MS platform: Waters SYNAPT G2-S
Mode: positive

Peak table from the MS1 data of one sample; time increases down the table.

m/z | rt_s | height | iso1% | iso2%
179.101 | 443 | 2.0e2 | - | -
151.916 | 444 | 3.3e2 | - | -
184.107 | 444 | 2.5e2 | - | -
284.235 | 445 | 4.4e2 | - | -
236.164 | 445 | 4.1e2 | - | -
208.940 | 445 | 3.2e2 | - | -
366.141 | 445 | 2.8e2 | - | -
138.038 | 445 | 2.7e2 | - | -
172.972 | 445 | 2.6e2 | - | -
285.130 | 445 | 1.1e2 | - | -
236.936 | 446 | 2.2e2 | - | -
281.100 | 446 | 2.0e2 | - | -
207.982 | 446 | 1.5e2 | - | -
188.160 | 447 | 3.7e2 | - | -
944.368 | 447 | 3.4e2 | - | -
251.124 | 447 | 2.4e2 | - | -
255.118 | 447 | 2.2e2 | - | -
149.090 | 447 | 2.0e2 | - | -
138.960 | 447 | 1.6e2 | - | -
99.961 | 447 | 1.3e2 | - | -
172.128 | 448 | 1.6e2 | - | -
93.967 | 448 | 1.3e2 | - | -
140.062 | 448 | 2.9e2 | - | -
114.085 | 448 | 2.2e2 | - | -
131.924 | 448 | 1.8e2 | - | -
214.138 | 448 | 1.8e2 | - | -
384.272 | 448 | 1.7e2 | - | -
348.241 | 449 | 3.6e2 | - | -
218.926 | 449 | 2.2e2 | - | -
91.047 | 449 | 1.1e2 | - | -
125.980 | 450 | 4.8e2 | - | -
312.326 | 450 | 3.9e2 | - | -
289.164 | 450 | 3.5e2 | - | -
944.380 | 450 | 2.7e2 | 54 | -
317.052 | 450 | 2.2e2 | - | -
216.125 | 450 | 2.1e2 | - | -
235.043 | 450 | 1.6e2 | - | -
135.074 | 451 | 2.9e2 | - | -
114.966 | 451 | 1.4e2 | - | -
192.944 | 452 | 3.4e2 | - | -
366.146 | 452 | 2.2e2 | - | -
151.916 | 456 | 2.5e2 | - | -
109.962 | 456 | 2.3e2 | - | -
230.885 | 456 | 2.0e2 | - | -
138.966 | 456 | 1.4e2 | - | -
192.141 | 458 | 2.7e2 | - | -
208.938 | 458 | 2.1e2 | - | -
219.054 | 458 | 1.8e2 | - | -
222.955 | 458 | 1.5e2 | - | -
117.084 | 460 | 2.9e2 | - | -
219.052 | 461 | 4.6e2 | - | -
97.984 | 461 | 3.1e2 | - | -
144.977 | 461 | 2.9e2 | - | -
383.265 | 461 | 2.8e2 | - | -
101.933 | 461 | 2.2e2 | - | -
172.128 | 461 | 2.1e2 | - | -
199.091 | 463 | 3.1e2 | - | -
390.250 | 463 | 2.8e2 | - | -
116.969 | 467 | 3.2e2 | - | -
213.163 | 469 | 2.8e2 | - | -
105.026 | 469 | 2.5e2 | - | -
118.025 | 469 | 1.9e2 | - | -
201.883 | 469 | 1.7e2 | - | -
148.070 | 469 | 1.4e2 | - | -
216.096 | 469 | 1.1e2 | - | -
118.020 | 471 | 2.7e2 | - | -
118.080 | 471 | 2.2e2 | - | -
163.033 | 471 | 2.0e2 | - | -
261.131 | 471 | 1.5e2 | - | -
302.079 | 471 | 1.3e2 | - | -
137.090 | 471 | 1.1e2 | - | -
184.880 | 472 | 3.9e2 | - | -
183.110 | 472 | 2.9e2 | - | -
227.122 | 472 | 2.5e2 | - | -
92.959 | 472 | 2.1e2 | - | -
151.053 | 472 | 1.8e2 | - | -
222.958 | 476 | 1.8e2 | - | -
182.959 | 477 | 4.6e2 | - | -
251.125 | 477 | 3.5e2 | - | -
135.986 | 477 | 2.6e2 | - | -
175.107 | 477 | 2.0e2 | - | -
145.029 | 477 | 2.0e2 | - | -
147.039 | 477 | 1.6e2 | - | -
194.113 | 479 | 4.7e2 | - | -
178.064 | 479 | 1.7e2 | - | -
125.089 | 480 | 3.6e2 | - | -
158.186 | 480 | 3.4e2 | - | -
179.065 | 480 | 2.7e2 | - | -
107.078 | 480 | 2.6e2 | - | -
413.271 | 481 | 3.6e2 | - | -
230.887 | 481 | 3.3e2 | - | -
214.139 | 481 | 2.2e2 | - | -
429.247 | 481 | 2.0e2 | - | -
158.091 | 481 | 1.9e2 | - | -
161.072 | 481 | 1.7e2 | - | -
191.936 | 483 | 3.8e2 | - | -
179.058 | 483 | 2.8e2 | - | -
174.144 | 483 | 2.2e2 | - | -
209.111 | 483 | 2.0e2 | - | -
112.961 | 483 | 1.3e2 | - | -
211.091 | 484 | 3.5e2 | - | -
287.149 | 484 | 2.2e2 | - | -
209.926 | 486 | 3.1e2 | - | -
116.967 | 486 | 2.2e2 | - | -
127.025 | 487 | 4.7e2 | - | -
312.326 | 487 | 4.2e2 | - | -
124.079 | 487 | 3.8e2 | - | -
269.134 | 487 | 3.8e2 | - | -
144.976 | 487 | 2.9e2 | - | -
158.956 | 487 | 2.9e2 | - | -
171.114 | 487 | 2.5e2 | - | -
216.126 | 488 | 2.1e2 | - | -
359.173 | 490 | 3.2e2 | - | -
167.101 | 490 | 2.4e2 | - | -
99.958 | 490 | 2.2e2 | - | -
236.938 | 492 | 3.1e2 | - | -
124.950 | 494 | 3.3e2 | - | -
170.091 | 494 | 3.2e2 | - | -
153.085 | 494 | 2.9e2 | - | -
218.926 | 494 | 1.6e2 | - | -
281.053 | 495 | 4.1e2 | - | -
135.075 | 495 | 2.8e2 | - | -
158.091 | 495 | 2.2e2 | - | -
261.131 | 495 | 1.8e2 | - | -
230.140 | 497 | 3.8e2 | - | -
118.019 | 497 | 2.2e2 | - | -
269.059 | 497 | 1.9e2 | - | -
109.962 | 498 | 1.9e2 | - | -
162.086 | 499 | 2.9e2 | - | -
119.079 | 499 | 2.7e2 | - | -
345.193 | 499 | 2.6e2 | - | -
218.104 | 499 | 2.0e2 | - | -
190.929 | 500 | 4.6e2 | - | -
214.139 | 500 | 2.2e2 | - | -
307.861 | 500 | 2.2e2 | - | -
247.891 | 500 | 1.6e2 | - | -
163.106 | 500 | 1.6e2 | - | -
156.037 | 501 | 3.8e2 | - | -
199.176 | 501 | 3.1e2 | - | -
161.055 | 501 | 2.7e2 | - | -
149.017 | 501 | 2.4e2 | - | -
138.966 | 501 | 1.9e2 | - | -
162.094 | 502 | 4.1e2 | - | -
89.063 | 502 | 1.8e2 | - | -
195.097 | 505 | 2.8e2 | - | -
151.107 | 505 | 1.3e2 | - | -
197.125 | 507 | 3.3e2 | - | -
87.997 | 507 | 2.6e2 | - | -
135.986 | 507 | 2.1e2 | - | -
181.116 | 508 | 3.2e2 | - | -
140.063 | 508 | 2.7e2 | - | -
195.134 | 508 | 1.6e2 | - | -
243.155 | 510 | 2.8e2 | - | -
179.085 | 510 | 2.3e2 | - | -
99.962 | 510 | 2.3e2 | - | -
303.035 | 510 | 1.2e2 | - | -
151.916 | 511 | 2.0e2 | - | -
366.143 | 511 | 2.0e2 | - | -
112.961 | 511 | 1.6e2 | - | -
187.121 | 511 | 1.5e2 | - | -
131.944 | 513 | 3.8e2 | - | -
261.128 | 513 | 2.5e2 | - | -
114.084 | 513 | 2.4e2 | - | -
145.029 | 513 | 2.4e2 | - | -
165.121 | 513 | 2.3e2 | - | -
182.128 | 513 | 2.3e2 | - | -
176.925 | 513 | 1.6e2 | - | -
251.124 | 514 | 3.8e2 | - | -
172.973 | 514 | 2.8e2 | - | -
175.107 | 514 | 2.6e2 | - | -
137.089 | 514 | 2.5e2 | - | -
223.127 | 514 | 2.0e2 | - | -
236.981 | 515 | 4.0e2 | - | -
161.072 | 515 | 4.0e2 | - | -
287.183 | 515 | 3.1e2 | - | -
293.109 | 515 | 2.3e2 | - | -
277.141 | 515 | 1.6e2 | - | -
197.911 | 515 | 1.4e2 | - | -
118.020 | 518 | 2.7e2 | - | -
268.910 | 518 | 2.6e2 | - | -
218.152 | 520 | 2.6e2 | - | -
269.133 | 520 | 2.6e2 | - | -
230.889 | 520 | 2.6e2 | - | -
276.198 | 520 | 2.5e2 | - | -
251.016 | 521 | 3.8e2 | - | -
179.065 | 521 | 3.1e2 | - | -
87.997 | 521 | 2.9e2 | - | -
199.144 | 521 | 2.9e2 | - | -
317.050 | 521 | 2.4e2 | - | -
78.993 | 521 | 1.5e2 | - | -
217.953 | 523 | 3.2e2 | - | -
429.247 | 523 | 3.0e2 | - | -
133.095 | 523 | 2.2e2 | - | -
265.140 | 523 | 1.9e2 | - | -
192.944 | 524 | 4.8e2 | - | -
138.040 | 524 | 4.4e2 | - | -
221.113 | 524 | 3.0e2 | - | -
179.060 | 524 | 3.0e2 | - | -
222.141 | 524 | 2.4e2 | - | -
92.960 | 524 | 1.9e2 | - | -
